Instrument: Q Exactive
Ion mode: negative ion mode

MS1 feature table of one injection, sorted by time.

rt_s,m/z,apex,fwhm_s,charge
1149,440.804,6.7e4,9,1
1149,610.725,6.3e4,8,-
1149,920.575,4.5e4,8,-
1149,572.728,4.1e4,9,-
1150,448.791,4.6e5,9,1
1150,382.819,5.1e5,12,1
1150,504.757,1.7e5,10,-
1150,180.933,9.7e4,18,-
1150,692.672,8.1e4,6,1
1150,220.945,7.4e4,15,-
1150,548.747,6.2e4,10,-
1150,222.892,6.1e4,22,-
1150,814.610,5.6e4,8,-
1150,685.684,4.1e4,3,-
1151,464.765,3.5e5,14,1
1151,626.698,5.1e4,9,-
1151,506.755,4.7e4,12,-
1151,456.777,4.4e4,9,1
1152,161.958,2.5e5,23,-
1152,180.952,1.1e5,17,-
1152,282.888,5.1e4,14,-
1152,98.949,4.8e4,8,-
1153,586.704,1.4e5,9,1
1153,466.763,1.0e5,14,-
1153,708.646,5.7e4,9,-
1153,830.583,4.7e4,9,-
1153,116.955,4.2e4,12,-
1153,158.971,4.1e4,37,-
1155,520.731,1.1e5,14,-
1155,602.678,9.8e4,15,1
1155,522.729,4.2e4,15,-
1155,398.793,4.4e5,19,1
1155,480.738,2.9e5,33,-
1155,194.908,2.7e5,19,-
1155,344.824,2.0e5,14,-
1155,482.736,1.1e5,19,-
1155,564.722,7.6e4,14,-
1155,442.783,5.8e4,13,-
1155,724.618,5.6e4,14,-
1155,156.952,4.8e4,17,-
1155,846.560,4.2e4,11,-
1156,320.844,1.9e5,23,1
1156,97.984,1.9e5,31,-
1156,298.862,8.2e4,23,-
1156,116.964,4.9e4,33,-
1156,862.533,4.1e4,29,-
1158,420.801,7.2e4,27,-
1158,119.002,2.1e5,31,-
1158,74.968,1.8e5,31,-
1158,141.974,1.7e5,29,-
1158,156.914,1.6e5,26,-
1158,98.949,5.9e4,8,-
1158,240.858,5.7e4,20,-
1158,216.916,4.0e4,25,-
1160,360.798,2.2e5,24,-
1160,162.948,2.0e5,34,-
1160,177.932,1.3e5,25,-
1160,416.765,1.2e5,28,-
1160,196.927,5.2e4,26,-
1160,116.955,5.1e4,12,-
1160,210.882,5.0e4,22,-
1160,598.668,4.7e4,26,-
1160,116.993,4.3e4,14,-
1160,538.702,4.1e4,31,-
1161,414.767,3.1e5,29,-
1161,496.712,2.4e5,28,-
1161,294.826,2.1e5,23,-
1161,618.654,9.5e4,29,1
1161,536.704,9.1e4,33,-
1161,580.696,8.3e4,30,1
1161,432.739,5.7e4,20,-
1161,118.958,5.5e5,33,-
1161,336.818,3.4e5,24,-
1161,498.710,1.3e5,22,1
1161,161.953,7.2e4,31,-
1161,114.980,5.6e4,32,-
1161,740.592,4.7e4,31,-
1163,376.772,1.2e5,23,-
1164,374.774,3.8e5,22,-
1164,458.757,8.4e4,25,-
1164,552.678,5.9e4,28,-
1164,514.684,5.8e4,22,-
1164,438.773,4.3e4,23,-
1165,596.670,7.9e4,28,-
1166,430.741,1.3e5,22,1
1166,474.731,6.9e4,20,-
1166,116.956,5.5e4,15,-
1166,636.625,4.4e4,21,-
1166,718.611,4.1e4,26,-
1166,162.954,4.1e4,29,-
1168,436.775,1.1e5,22,-
1169,512.686,1.1e5,21,-
1169,338.816,8.9e4,24,-
1169,116.956,4.3e4,14,-
1169,156.940,4.3e4,43,-
1170,634.627,6.7e4,23,-
1173,94.993,2.3e5,49,-
1173,260.906,6.2e4,6,-
1173,878.507,4.1e4,28,-
1175,116.929,4.4e5,22,-
1175,99.009,4.2e5,8,-
1183,101.025,3.3e5,6,-
1184,111.009,3.5e5,8,-
1187,99.009,4.1e5,5,-
1189,89.025,5.5e5,8,-
1189,94.993,2.6e5,11,-
1189,112.988,5.0e4,36,-
1194,101.025,3.3e5,16,-
1194,94.993,2.8e5,5,-
1195,117.929,1.7e5,12,-
